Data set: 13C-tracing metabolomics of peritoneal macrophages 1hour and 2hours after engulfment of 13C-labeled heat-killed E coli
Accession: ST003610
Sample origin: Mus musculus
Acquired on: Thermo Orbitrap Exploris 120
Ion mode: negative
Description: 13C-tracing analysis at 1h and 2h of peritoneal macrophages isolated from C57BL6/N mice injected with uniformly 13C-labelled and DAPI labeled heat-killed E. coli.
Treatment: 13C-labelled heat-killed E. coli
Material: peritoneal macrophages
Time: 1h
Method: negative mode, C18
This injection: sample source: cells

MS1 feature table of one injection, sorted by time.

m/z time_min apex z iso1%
177.968 0.49 1.4e5 - -
80.917 0.50 4.0e5 - -
235.974 0.50 3.0e5 - -
718.374 0.50 8.3e5 - -
754.394 0.50 4.1e5 2 131
717.371 0.50 3.7e5 2 136
217.003 0.50 3.5e5 - -
503.263 0.50 3.0e5 - -
753.893 0.50 2.4e5 - -
478.580 0.50 2.4e5 - -
216.854 0.50 1.9e5 - -
716.869 0.50 1.9e5 - -
502.594 0.50 1.5e5 - -
753.391 0.50 1.4e5 - -
660.013 0.50 1.1e5 - -
388.993 0.50 9.3e4 - -
638.031 0.51 4.9e5 1 17
143.916 0.51 4.1e5 - -
579.027 0.51 3.4e5 - -
360.971 0.51 2.4e5 - -
289.010 0.51 1.5e5 - -
289.068 0.51 6.7e5 - -
319.014 0.51 4.7e5 2 31
368.985 0.51 4.3e5 - -
271.057 0.51 3.6e5 - -
695.014 0.51 7.5e5 1 47
351.997 0.51 6.9e5 - -
264.952 0.51 6.0e5 - -
503.036 0.51 4.8e5 2 32
686.999 0.51 4.7e5 1 27
512.022 0.51 3.3e5 - -
96.960 0.51 3.2e5 - -
183.996 0.51 2.9e5 - -
675.040 0.51 2.7e5 - -
513.020 0.51 2.6e5 - -
343.007 0.51 2.3e5 - -
483.531 0.51 2.0e5 - -
661.076 0.51 2.0e5 - -
504.033 0.51 1.8e5 - -
258.016 0.51 1.7e5 - -
319.520 0.51 1.5e5 - -
302.005 0.51 1.3e5 - -
502.259 0.51 1.2e5 - -
86.751 0.51 1.1e5 - -
126.965 0.52 6.5e5 - -
637.093 0.52 4.7e5 - -
502.928 0.52 2.1e5 - -
475.061 0.52 1.8e5 - -
558.039 0.52 1.4e5 - -
71.011 0.52 1.4e5 - -
477.911 0.52 1.4e5 - -
211.001 0.52 9.0e4 - -
129.019 0.52 6.3e5 - -
669.027 0.52 6.0e5 1 19
72.771 0.52 5.8e5 - -
78.919 0.52 5.7e5 - -
913.212 0.52 5.3e5 1 39
273.073 0.52 4.5e5 1 19
201.088 0.52 3.7e5 - -
567.108 0.52 3.4e5 - -
83.025 0.52 3.4e5 - -
330.028 0.52 3.4e5 - -
187.072 0.52 2.8e5 - -
605.157 0.52 2.5e5 - -
721.068 0.52 2.1e5 - -
353.995 0.52 1.8e5 - -
68.014 0.52 1.7e5 - -
340.021 0.52 1.7e5 - -
380.015 0.52 1.5e5 - -
88.040 0.52 1.5e5 - -
168.006 0.52 1.4e5 - -
269.009 0.52 1.3e5 - -
352.015 0.52 1.1e5 - -
311.019 0.52 1.1e5 - -
80.002 0.52 1.1e5 - -
444.971 0.52 9.4e4 - -
368.999 0.53 1.0e6 - -
145.540 0.53 7.6e5 - -
284.033 0.53 5.5e5 - -
158.939 0.53 4.0e5 - -
951.158 0.53 3.8e5 1 24
165.010 0.53 3.4e5 2 26
636.085 0.53 3.2e5 - -
643.105 0.53 3.0e5 - -
143.083 0.53 2.8e5 - -
502.119 0.53 2.7e5 - -
564.091 0.53 2.2e5 - -
69.014 0.53 2.0e5 - -
521.057 0.53 1.6e5 - -
113.015 0.53 1.4e5 - -
229.047 0.53 1.3e5 - -
123.545 0.53 1.3e5 - -
159.114 0.53 1.2e5 - -
228.991 0.53 1.2e5 - -
402.011 0.53 1.1e5 - -
230.530 0.53 9.1e4 - -
333.023 0.53 8.6e5 1 10
302.534 0.53 7.6e5 2 21
195.033 0.53 7.5e5 - -
540.066 0.53 5.5e5 - -
377.013 0.53 5.2e5 - -
282.953 0.53 4.6e5 - -
305.069 0.53 4.1e5 - -
494.049 0.53 4.1e5 - -
532.996 0.53 3.6e5 1 36
807.114 0.53 3.4e5 - -
190.036 0.53 2.9e5 - -
187.996 0.53 2.6e5 - -
247.057 0.53 2.4e5 - -
392.010 0.53 2.0e5 - -
137.028 0.53 1.9e5 - -
319.008 0.53 1.8e5 - -
845.060 0.53 1.7e5 - -
82.258 0.53 1.4e5 - -
245.078 0.53 1.4e5 - -
98.025 0.53 1.4e5 - -
72.770 0.53 1.3e5 - -
86.025 0.53 1.2e5 - -
327.015 0.53 1.2e5 - -
243.062 0.53 1.1e5 - -
609.084 0.53 1.1e5 - -
356.993 0.54 9.0e5 - -
261.073 0.54 8.5e5 - -
284.911 0.54 8.4e5 - -
329.532 0.54 6.9e5 - -
351.012 0.54 6.3e5 - -
613.140 0.54 5.9e5 1 42
120.032 0.54 4.1e5 - -
383.107 0.54 3.9e5 - -
275.089 0.54 3.5e5 - -
308.978 0.54 3.3e5 - -
467.552 0.54 2.5e5 - -
535.037 0.54 2.2e5 - -
206.968 0.54 1.9e5 - -
683.034 0.54 1.8e5 - -
168.981 0.54 1.8e5 - -
130.051 0.54 1.8e5 - -
192.018 0.54 1.7e5 - -
74.025 0.54 1.1e5 - -
169.977 0.54 1.1e5 - -
627.113 0.54 9.6e5 1 38
499.046 0.54 8.7e5 1 21
442.017 0.54 4.4e5 - -
486.060 0.54 4.1e5 2 48
156.525 0.54 4.1e5 - -
653.049 0.54 3.5e5 - -
499.028 0.54 3.3e5 - -
335.035 0.54 3.2e5 - -
166.975 0.54 3.1e5 - -
588.075 0.54 2.8e5 - -
524.089 0.54 2.6e5 - -
215.067 0.54 2.6e5 - -
663.060 0.54 2.4e5 - -
160.893 0.54 1.6e5 - -
615.105 0.54 1.5e5 - -
161.022 0.54 1.5e5 - -
98.956 0.54 1.4e5 - -
117.019 0.55 9.5e5 - -
521.103 0.55 6.1e5 1 25
589.060 0.55 4.7e5 - -
434.228 0.55 2.1e5 - -
479.092 0.55 1.0e5 - -
157.022 0.55 7.7e5 - -
573.083 0.55 5.8e5 - -
201.026 0.55 4.4e5 - -
741.067 0.55 3.6e5 1 43
268.916 0.55 2.7e5 - -
184.002 0.55 2.3e5 - -
725.090 0.55 2.2e5 - -
519.052 0.55 2.2e5 - -
483.051 0.55 2.1e5 - -
607.033 0.55 1.7e5 - -
459.066 0.55 1.2e5 - -
300.049 0.56 6.9e5 - -
289.033 0.56 5.0e5 - -
156.523 0.56 4.8e5 - -
476.084 0.56 4.7e5 - -
415.005 0.56 3.3e5 - -
211.001 0.56 3.3e5 - -
462.068 0.56 3.0e5 - -
187.010 0.56 2.2e5 - -
599.019 0.56 1.3e5 - -
460.106 0.56 1.3e5 - -
260.089 0.56 6.5e5 - -
354.984 0.56 4.9e5 - -
445.016 0.56 3.7e5 - -
429.021 0.56 1.5e5 - -
671.059 0.56 1.4e5 - -
489.042 0.56 1.4e5 - -
147.959 0.56 1.2e5 - -
444.980 0.56 1.0e6 - -
606.984 0.56 7.6e5 1 18
80.917 0.56 5.9e5 - -
542.957 0.56 5.5e5 - -
446.975 0.56 5.4e5 - -
425.081 0.56 5.0e5 - -
454.976 0.56 4.7e5 - -
274.104 0.56 4.5e5 - -
622.961 0.56 4.2e5 - -
539.949 0.56 3.8e5 - -
445.977 0.56 3.3e5 - -
215.067 0.56 2.1e5 - -
436.966 0.56 2.0e5 - -
331.055 0.56 2.0e5 - -
234.029 0.56 2.0e5 - -
720.938 0.56 1.9e5 - -
584.124 0.56 1.7e5 - -
93.021 0.56 1.6e5 - -
399.010 0.56 1.3e5 - -
412.870 0.57 8.9e5 1 16
247.094 0.57 8.2e5 - -
219.062 0.57 4.0e5 - -
520.047 0.57 3.3e5 - -
225.110 0.57 2.5e5 - -
640.934 0.57 2.4e5 - -
185.057 0.57 2.2e5 - -
258.038 0.57 2.0e5 - -
228.064 0.57 1.6e5 - -
80.963 0.57 1.3e5 - -
387.010 0.57 1.2e5 - -
523.058 0.57 1.2e5 - -
121.016 0.57 1.1e5 - -
556.912 0.57 1.0e5 - -
158.925 0.57 8.1e5 - -
217.083 0.57 7.5e5 - -
390.900 0.57 5.8e5 - -
510.847 0.57 4.8e5 - -
196.951 0.57 4.1e5 - -
412.882 0.57 3.5e5 - -
526.824 0.57 3.3e5 - -
332.110 0.57 3.1e5 - -
178.940 0.57 2.8e5 - -
204.051 0.57 2.8e5 - -
112.040 0.57 2.4e5 - -
704.960 0.57 2.4e5 - -
624.801 0.57 2.3e5 - -
428.847 0.57 2.2e5 - -
544.953 0.57 2.0e5 - -
268.983 0.57 1.9e5 - -
239.034 0.57 1.7e5 - -
398.026 0.57 1.7e5 - -
442.980 0.57 1.3e5 - -
149.056 0.58 8.6e5 - -
171.006 0.58 8.6e5 - -
230.007 0.58 8.0e5 - -
151.063 0.58 7.4e5 - -
98.974 0.58 7.4e5 - -
314.906 0.58 6.8e5 - -
510.087 0.58 6.0e5 - -
88.040 0.58 5.6e5 - -
640.140 0.58 4.0e5 - -
136.044 0.58 4.0e5 - -
251.063 0.58 3.4e5 - -
333.059 0.58 3.3e5 - -
137.892 0.58 3.1e5 - -
475.990 0.58 3.0e5 - -
531.919 0.58 2.7e5 - -
112.012 0.58 2.3e5 - -
364.945 0.58 2.3e5 - -
433.943 0.58 2.1e5 - -
129.039 0.58 1.7e5 - -
488.878 0.58 1.2e5 - -
112.999 0.58 1.2e5 - -
445.053 0.58 9.1e5 - -
102.056 0.58 7.0e5 - -
342.060 0.58 6.7e5 - -
242.991 0.58 6.3e5 - -
337.078 0.58 6.1e5 - -
252.893 0.58 5.5e5 - -
236.078 0.58 5.4e5 - -
172.830 0.58 4.7e5 - -
174.017 0.58 4.4e5 - -
244.988 0.58 3.5e5 - -
218.067 0.58 3.3e5 - -
267.072 0.58 2.8e5 - -
172.832 0.58 2.7e5 - -
219.978 0.58 2.6e5 - -
254.890 0.58 2.6e5 - -
273.002 0.58 2.5e5 - -
454.072 0.58 2.3e5 - -
99.926 0.58 2.1e5 - -
404.053 0.58 2.1e5 - -
234.882 0.58 1.8e5 - -
207.015 0.58 1.7e5 - -
197.895 0.58 1.2e5 - -
332.059 0.59 6.9e5 - -
168.836 0.59 6.2e5 - -
113.024 0.59 6.1e5 - -
274.141 0.59 6.1e5 - -
165.040 0.59 6.1e5 - -
280.036 0.59 5.2e5 - -
131.035 0.59 3.3e5 - -
87.008 0.59 3.0e5 - -
345.023 0.59 2.6e5 - -
392.006 0.59 2.4e5 - -
494.092 0.59 2.2e5 - -
114.020 0.59 2.0e5 - -
431.036 0.59 1.6e5 - -
73.029 0.59 1.5e5 - -
231.099 0.59 9.8e5 - -
85.029 0.59 9.6e5 - -
192.890 0.59 7.7e5 - -
210.983 0.59 7.5e5 - -
322.045 0.59 7.4e5 - -
148.053 0.59 6.7e5 - -
142.999 0.59 6.6e5 - -
341.999 0.59 6.5e5 - -
212.023 0.59 5.8e5 - -
101.024 0.59 4.9e5 - -
220.032 0.59 4.8e5 - -
351.057 0.59 4.4e5 - -
110.985 0.59 4.1e5 - -
75.009 0.59 3.9e5 - -
251.989 0.59 3.5e5 - -
508.237 0.59 3.4e5 - -
80.975 0.59 3.3e5 - -
119.035 0.59 3.1e5 - -
116.035 0.59 2.9e5 - -
152.937 0.59 2.1e5 - -
72.993 0.59 2.1e5 - -
82.972 0.59 1.7e5 - -
259.105 0.60 9.9e5 - -
274.887 0.60 9.2e5 - -
197.970 0.60 8.9e5 - -
245.114 0.60 8.8e5 - -
203.067 0.60 7.4e5 - -
246.110 0.60 5.8e5 - -
360.971 0.60 4.0e5 - -
266.005 0.60 3.5e5 - -
198.918 0.60 2.8e5 - -
68.996 0.60 2.5e5 - -
168.028 0.60 3.6e5 - -
108.902 0.60 2.9e5 - -
74.025 0.61 8.5e5 - -
146.983 0.61 8.3e5 - -
324.922 0.61 8.1e5 - -
256.934 0.61 6.4e5 - -
335.034 0.61 5.9e5 - -
242.918 0.61 5.8e5 - -
258.931 0.61 4.8e5 - -
316.890 0.61 4.8e5 - -
314.893 0.61 4.4e5 - -
302.874 0.61 3.9e5 - -
131.983 0.61 3.7e5 - -
163.991 0.61 3.6e5 - -
189.005 0.61 3.6e5 - -
203.057 0.61 3.6e5 - -
243.060 0.61 3.5e5 - -
219.099 0.61 3.5e5 - -
244.916 0.61 3.2e5 - -
310.906 0.61 3.2e5 - -
394.906 0.61 2.7e5 - -
236.015 0.61 2.4e5 - -
398.893 0.61 2.2e5 - -
246.146 0.61 2.2e5 - -
214.033 0.61 1.8e5 - -
213.049 0.61 9.6e5 - -
338.937 0.61 9.3e5 - -
340.934 0.61 7.4e5 - -
288.014 0.61 7.2e5 - -
370.017 0.61 6.7e5 - -
416.954 0.61 6.6e5 - -
320.034 0.61 6.4e5 - -
406.925 0.61 6.2e5 - -
356.001 0.61 6.1e5 - -
326.919 0.61 6.0e5 - -
452.020 0.61 5.7e5 - -
203.020 0.61 5.5e5 - -
258.913 0.61 5.5e5 - -
402.037 0.61 5.3e5 - -
416.053 0.61 5.3e5 - -
334.050 0.61 5.0e5 - -
145.999 0.61 4.5e5 - -
438.004 0.61 4.5e5 - -
189.088 0.61 3.8e5 - -
340.916 0.61 3.2e5 - -
498.056 0.61 3.1e5 - -
142.012 0.61 3.1e5 - -
345.972 0.61 2.6e5 - -
504.940 0.61 2.6e5 - -
320.935 0.61 2.6e5 - -
413.960 0.61 2.5e5 - -
268.042 0.61 2.4e5 - -
566.044 0.61 2.2e5 - -
423.988 0.61 2.1e5 - -
616.025 0.61 2.1e5 - -
312.903 0.61 1.9e5 - -
207.999 0.61 1.9e5 - -
436.914 0.61 1.8e5 - -
566.944 0.61 1.7e5 - -
336.029 0.61 1.5e5 - -
459.058 0.61 1.4e5 - -
518.918 0.61 1.3e5 - -
222.015 0.61 1.2e5 - -
106.069 0.61 1.2e5 - -
512.972 0.61 9.7e5 - -
350.963 0.61 7.7e5 - -
176.010 0.61 6.5e5 - -
498.957 0.61 5.6e5 - -
608.991 0.61 5.3e5 - -
